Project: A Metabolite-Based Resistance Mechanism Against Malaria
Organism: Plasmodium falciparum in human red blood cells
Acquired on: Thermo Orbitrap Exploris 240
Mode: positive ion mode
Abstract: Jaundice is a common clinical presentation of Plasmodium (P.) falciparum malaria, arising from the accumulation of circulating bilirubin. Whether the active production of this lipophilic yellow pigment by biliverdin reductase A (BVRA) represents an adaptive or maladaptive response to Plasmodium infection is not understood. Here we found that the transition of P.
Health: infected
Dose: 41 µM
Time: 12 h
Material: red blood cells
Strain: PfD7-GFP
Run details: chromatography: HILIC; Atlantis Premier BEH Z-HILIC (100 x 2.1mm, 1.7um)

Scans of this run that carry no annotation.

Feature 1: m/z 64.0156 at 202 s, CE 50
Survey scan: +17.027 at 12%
[
48.908 (89)
57.730 (100)
]

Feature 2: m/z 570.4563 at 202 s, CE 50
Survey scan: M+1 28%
[
75.731 (75)
86.423 (71)
94.831 (100)
230.423 (69)
521.106 (76)
]

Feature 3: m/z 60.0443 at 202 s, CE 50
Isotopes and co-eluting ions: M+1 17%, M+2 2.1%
[
42.034 (1)
43.018 (36)
44.049 (2)
45.057 (1)
60.044 (100)
]

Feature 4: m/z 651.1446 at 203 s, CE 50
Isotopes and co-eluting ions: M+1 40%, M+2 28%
[
482.119 (37)
483.127 (34)
497.142 (56)
498.151 (46)
541.132 (29)
542.139 (34)
557.163 (51)
592.131 (25)
615.169 (100)
616.178 (24)
]

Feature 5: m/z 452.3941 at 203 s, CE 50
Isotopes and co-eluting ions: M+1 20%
[
56.390 (72)
61.370 (78)
109.415 (81)
130.555 (83)
139.635 (74)
154.577 (74)
166.987 (100)
]

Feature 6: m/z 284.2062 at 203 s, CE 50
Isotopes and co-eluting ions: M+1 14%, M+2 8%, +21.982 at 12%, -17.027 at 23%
[
71.472 (91)
81.138 (91)
109.716 (96)
142.681 (100)
164.458 (100)
]

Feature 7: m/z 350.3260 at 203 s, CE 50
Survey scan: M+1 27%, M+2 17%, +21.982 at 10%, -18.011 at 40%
[
56.721 (86)
96.397 (86)
129.024 (86)
134.869 (100)
193.175 (91)
204.333 (99)
]

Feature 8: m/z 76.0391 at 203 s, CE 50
[
50.039 (35)
56.639 (36)
76.039 (100)
]

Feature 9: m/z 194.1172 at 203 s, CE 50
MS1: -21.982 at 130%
[
58.065 (21)
90.975 (17)
107.049 (27)
135.044 (100)
194.117 (48)
]

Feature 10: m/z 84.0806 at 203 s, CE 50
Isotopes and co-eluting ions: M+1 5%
[
42.034 (100)
84.081 (26)
]

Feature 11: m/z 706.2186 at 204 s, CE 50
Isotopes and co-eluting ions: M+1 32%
[
310.611 (28)
347.555 (27)
557.164 (48)
616.175 (100)
]

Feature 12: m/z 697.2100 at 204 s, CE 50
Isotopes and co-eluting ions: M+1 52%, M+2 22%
[
83.021 (15)
168.981 (17)
497.140 (34)
498.152 (44)
557.165 (65)
616.175 (100)
]

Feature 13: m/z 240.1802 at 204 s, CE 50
[
95.429 (83)
132.259 (89)
153.276 (92)
155.456 (100)
]

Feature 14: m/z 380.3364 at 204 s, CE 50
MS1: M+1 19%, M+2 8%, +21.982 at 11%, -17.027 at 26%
[
50.395 (70)
57.871 (68)
110.861 (77)
125.734 (100)
139.530 (76)
165.550 (79)
253.754 (76)
]

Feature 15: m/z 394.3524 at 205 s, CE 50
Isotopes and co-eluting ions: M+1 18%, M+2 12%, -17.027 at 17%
[
103.008 (48)
192.957 (49)
382.075 (50)
394.347 (100)
]

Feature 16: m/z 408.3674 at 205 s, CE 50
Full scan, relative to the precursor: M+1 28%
[
122.023 (100)
144.997 (82)
156.902 (75)
207.756 (79)
]

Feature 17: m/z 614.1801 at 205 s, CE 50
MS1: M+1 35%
[
126.917 (3)
466.110 (6)
480.127 (10)
481.130 (18)
494.137 (5)
495.147 (50)
496.154 (77)
496.241 (6)
555.166 (74)
614.180 (100)
]

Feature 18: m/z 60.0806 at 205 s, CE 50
[
42.034 (4)
43.018 (100)
44.049 (5)
45.057 (4)
60.081 (48)
]

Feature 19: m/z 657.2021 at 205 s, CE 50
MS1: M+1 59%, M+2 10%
[
69.518 (91)
71.175 (88)
322.062 (100)
]

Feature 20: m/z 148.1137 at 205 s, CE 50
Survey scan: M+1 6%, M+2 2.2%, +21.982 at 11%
[
45.033 (18)
60.081 (27)
64.989 (3)
89.040 (12)
148.114 (100)
]

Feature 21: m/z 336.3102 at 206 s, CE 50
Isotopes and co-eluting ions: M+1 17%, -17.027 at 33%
[
53.694 (100)
93.175 (87)
112.245 (85)
144.479 (86)
222.090 (79)
298.339 (89)
]

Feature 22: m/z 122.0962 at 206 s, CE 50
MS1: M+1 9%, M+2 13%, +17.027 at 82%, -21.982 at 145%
[
40.737 (7)
122.096 (100)
]

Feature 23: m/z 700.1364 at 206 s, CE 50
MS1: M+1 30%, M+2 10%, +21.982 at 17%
[
76.140 (79)
83.599 (84)
86.086 (100)
202.288 (80)
218.603 (82)
]

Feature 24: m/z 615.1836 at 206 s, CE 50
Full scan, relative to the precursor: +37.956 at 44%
[
69.966 (9)
84.884 (9)
448.006 (10)
482.133 (13)
495.147 (17)
496.152 (49)
497.157 (69)
498.151 (12)
556.169 (67)
615.182 (100)
]

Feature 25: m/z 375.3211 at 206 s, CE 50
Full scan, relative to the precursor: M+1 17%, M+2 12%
[
50.172 (95)
91.669 (85)
108.099 (93)
112.602 (81)
156.015 (81)
189.386 (100)
]

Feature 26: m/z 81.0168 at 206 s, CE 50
[
53.921 (10)
54.034 (12)
63.007 (12)
65.993 (22)
81.017 (100)
]

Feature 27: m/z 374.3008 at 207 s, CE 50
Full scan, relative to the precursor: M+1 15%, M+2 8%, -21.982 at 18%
[
80.498 (79)
111.637 (74)
130.900 (81)
155.473 (79)
174.878 (83)
273.535 (100)
309.282 (76)
]

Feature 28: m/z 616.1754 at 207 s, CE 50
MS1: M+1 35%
[
467.094 (2)
468.102 (4)
481.109 (2)
482.118 (7)
483.126 (12)
496.133 (4)
497.142 (39)
498.149 (62)
557.162 (64)
616.175 (100)
]

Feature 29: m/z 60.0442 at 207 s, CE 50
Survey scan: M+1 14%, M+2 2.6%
[
42.034 (1)
43.018 (36)
44.049 (1)
45.057 (1)
60.044 (100)
]

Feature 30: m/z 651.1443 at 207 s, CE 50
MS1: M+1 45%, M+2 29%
[
482.119 (32)
483.126 (39)
497.144 (45)
498.150 (34)
541.128 (24)
542.140 (35)
557.164 (43)
592.133 (22)
615.168 (100)
651.143 (23)
]
